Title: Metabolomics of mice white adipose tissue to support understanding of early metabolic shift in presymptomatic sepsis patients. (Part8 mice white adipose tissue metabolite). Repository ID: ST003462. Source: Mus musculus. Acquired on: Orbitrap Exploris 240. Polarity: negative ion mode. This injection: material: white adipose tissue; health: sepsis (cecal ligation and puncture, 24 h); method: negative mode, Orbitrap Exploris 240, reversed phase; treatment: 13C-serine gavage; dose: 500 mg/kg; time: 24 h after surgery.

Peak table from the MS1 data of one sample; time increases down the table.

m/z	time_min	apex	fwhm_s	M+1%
205.035	5.53	4.8e4	5	-
146.935	5.53	4.7e4	22	-
274.063	5.53	4.6e4	3	-
141.936	5.53	4.4e4	9	-
267.079	5.54	2.5e5	3	-
399.083	5.54	1.8e5	3	-
357.052	5.54	1.8e5	3	-
489.167	5.54	1.7e5	3	-
357.226	5.54	1.4e5	3	-
512.122	5.54	1.2e5	3	-
511.134	5.54	1.1e5	3	-
467.124	5.54	1.1e5	3	-
329.057	5.54	9.2e4	3	-
316.038	5.54	5.5e4	5	-
321.067	5.54	5.4e4	3	-
191.020	5.54	4.8e4	6	-
373.981	5.54	4.7e4	3	-
173.046	5.54	4.6e4	4	-
266.083	5.54	4.3e4	3	-
407.194	5.54	4.3e4	3	-
365.948	5.55	2.8e5	4	-
377.973	5.55	2.0e5	3	-
632.203	5.55	1.9e5	2	-
320.173	5.55	1.8e5	3	-
367.945	5.55	1.7e5	5	-
504.105	5.55	8.2e4	5	53
384.010	5.55	7.7e4	3	-
371.266	5.56	2.5e5	3	-
392.128	5.56	1.5e5	3	-
274.141	5.56	1.5e5	3	-
435.111	5.56	1.4e5	3	-
550.111	5.56	1.4e5	3	-
426.089	5.56	1.3e5	3	-
495.050	5.56	1.1e5	2	-
453.170	5.56	1.0e5	3	-
434.122	5.56	7.9e4	3	-
233.012	5.56	6.9e4	3	-
481.117	5.56	6.3e4	2	-
955.937	5.56	4.9e4	3	-
445.120	5.57	3.0e5	2	-
419.046	5.57	2.8e5	2	-
624.153	5.57	2.5e5	3	-
426.072	5.57	2.3e5	2	-
147.045	5.57	1.9e5	3	-
318.010	5.57	1.8e5	3	-
351.005	5.57	1.7e5	3	-
555.192	5.57	1.6e5	3	-
497.063	5.57	1.6e5	3	-
302.172	5.57	1.4e5	2	-
795.364	5.57	1.3e5	3	-
253.968	5.57	1.0e5	3	-
117.056	5.57	8.8e4	3	-
326.992	5.57	7.9e4	3	-
232.059	5.57	7.8e4	3	-
282.007	5.57	7.6e4	3	-
280.041	5.57	6.6e4	3	-
308.007	5.57	5.6e4	3	-
294.030	5.57	5.0e4	3	-
337.957	5.57	5.0e4	3	-
335.956	5.57	4.9e4	3	-
293.938	5.57	4.7e4	3	-
418.039	5.58	3.2e5	3	-
511.108	5.58	2.3e5	2	-
496.055	5.58	2.2e5	3	-
254.976	5.58	1.7e5	3	-
312.951	5.58	1.3e5	3	-
355.000	5.58	1.2e5	3	-
377.989	5.58	1.2e5	4	-
322.980	5.58	1.0e5	3	-
367.960	5.58	1.0e5	3	-
455.932	5.58	9.8e4	4	-
420.035	5.58	9.7e4	3	-
349.868	5.58	8.8e4	46	-
306.999	5.58	8.7e4	3	-
244.130	5.58	8.6e4	3	-
297.938	5.58	6.3e4	3	-
441.045	5.58	6.2e4	3	-
316.963	5.58	6.2e4	3	-
297.978	5.58	5.8e4	3	-
421.927	5.58	5.8e4	3	-
301.933	5.58	5.2e4	3	-
426.930	5.58	4.7e4	4	-
314.948	5.58	4.3e4	3	-
298.966	5.60	2.7e5	3	-
392.035	5.60	2.6e5	3	-
387.236	5.60	2.2e5	3	-
382.006	5.60	1.8e5	3	-
376.981	5.60	1.6e5	5	-
288.937	5.60	1.4e5	3	-
143.935	5.60	9.9e4	14	-
299.064	5.60	9.7e4	3	-
359.230	5.60	8.8e4	3	-
384.002	5.60	8.2e4	3	-
290.934	5.60	7.8e4	3	-
321.972	5.60	7.6e4	3	-
630.866	5.60	7.4e4	3	-
300.963	5.60	7.2e4	3	-
408.178	5.60	6.8e4	3	-
422.987	5.60	6.4e4	3	-
359.194	5.60	5.4e4	3	-
158.908	5.60	5.0e4	12	-
366.952	5.60	4.9e4	3	-
361.105	5.60	4.6e4	2	-
324.913	5.60	4.4e4	4	-
126.881	5.62	2.8e5	7	-
286.177	5.62	1.2e5	3	-
258.146	5.63	1.7e5	5	-
134.988	5.63	7.8e4	14	-
686.142	5.63	6.1e4	6	26
201.124	5.64	2.2e5	3	-
765.917	5.64	7.9e4	3	113
478.243	5.64	7.4e4	3	-
465.787	5.64	5.6e4	29	-
187.861	5.65	1.6e5	34	-
470.226	5.65	8.7e4	3	-
288.157	5.65	7.1e4	3	-
339.838	5.66	7.0e4	38	-
357.214	5.66	5.9e4	2	-
317.126	5.67	1.0e5	3	-
424.058	5.67	7.8e4	3	-
415.231	5.67	7.4e4	2	-
302.136	5.67	7.1e4	3	-
414.029	5.67	6.3e4	3	-
404.000	5.67	5.5e4	2	-
396.127	5.68	2.3e5	3	-
164.836	5.68	1.6e5	35	-
528.269	5.68	7.5e4	2	-
344.183	5.68	5.3e4	3	-
187.109	5.70	2.1e5	3	-
316.037	5.70	1.5e5	3	-
306.008	5.70	1.4e5	3	-
360.178	5.70	9.9e4	3	-
341.984	5.70	8.1e4	3	-
272.162	5.70	6.8e4	3	-
376.155	5.70	6.7e4	3	-
343.981	5.70	5.2e4	3	-
210.950	5.70	4.7e4	37	-
185.845	5.71	1.2e5	13	-
189.858	5.71	1.0e5	25	-
197.890	5.71	9.6e4	34	-
207.976	5.71	4.9e4	15	-
128.878	5.72	2.0e5	57	-
172.868	5.72	1.8e5	53	-
238.858	5.72	9.8e4	12	-
153.900	5.72	9.7e4	12	-
332.183	5.72	8.6e4	3	-
168.836	5.72	8.2e4	29	-
199.899	5.72	6.2e4	13	-
530.130	5.73	1.4e5	3	-
346.162	5.73	1.4e5	3	-
256.955	5.73	1.2e5	46	-
231.135	5.73	1.1e5	3	-
316.188	5.73	7.6e4	3	-
255.822	5.73	6.3e4	11	-
195.811	5.73	4.7e4	12	-
153.913	5.73	4.5e4	12	-
219.845	5.74	1.8e5	12	-
221.842	5.74	1.5e5	11	-
231.871	5.74	9.7e4	33	-
133.907	5.74	5.8e4	11	-
347.139	5.74	5.0e4	3	-
148.879	5.74	5.0e4	12	-
265.851	5.74	4.7e4	32	-
229.874	5.75	2.6e5	12	-
211.918	5.75	2.3e5	12	-
207.931	5.75	2.3e5	35	-
205.840	5.75	1.8e5	11	-
207.837	5.75	1.8e5	11	-
197.902	5.75	1.6e5	11	-
371.266	5.75	1.3e5	3	-
167.928	5.75	1.2e5	11	-
123.902	5.75	1.0e5	13	-
248.887	5.75	9.9e4	12	-
757.364	5.75	7.8e4	3	-
163.847	5.75	7.7e4	7	-
161.850	5.75	7.1e4	13	-
240.855	5.75	6.9e4	33	-
511.793	5.75	6.8e4	34	-
172.830	5.75	6.7e4	25	-
201.889	5.75	6.2e4	11	-
209.834	5.75	6.0e4	11	-
257.819	5.75	6.0e4	12	-
494.790	5.75	6.0e4	34	-
223.902	5.75	5.5e4	11	-
129.867	5.75	5.4e4	11	-
234.924	5.75	5.1e4	7	-
187.873	5.75	4.8e4	10	-
303.913	5.75	4.8e4	9	-
179.936	5.75	4.4e4	13	-
293.885	5.75	4.4e4	9	-
285.909	5.75	4.4e4	52	-
239.903	5.76	2.0e5	57	-
170.833	5.76	1.1e5	23	-
257.914	5.76	9.2e4	12	-
219.863	5.76	7.5e4	11	-
163.941	5.76	6.1e4	35	-
248.904	5.76	5.9e4	11	-
197.808	5.76	5.5e4	12	-
91.912	5.76	4.9e4	13	-
279.135	5.77	2.1e5	3	-
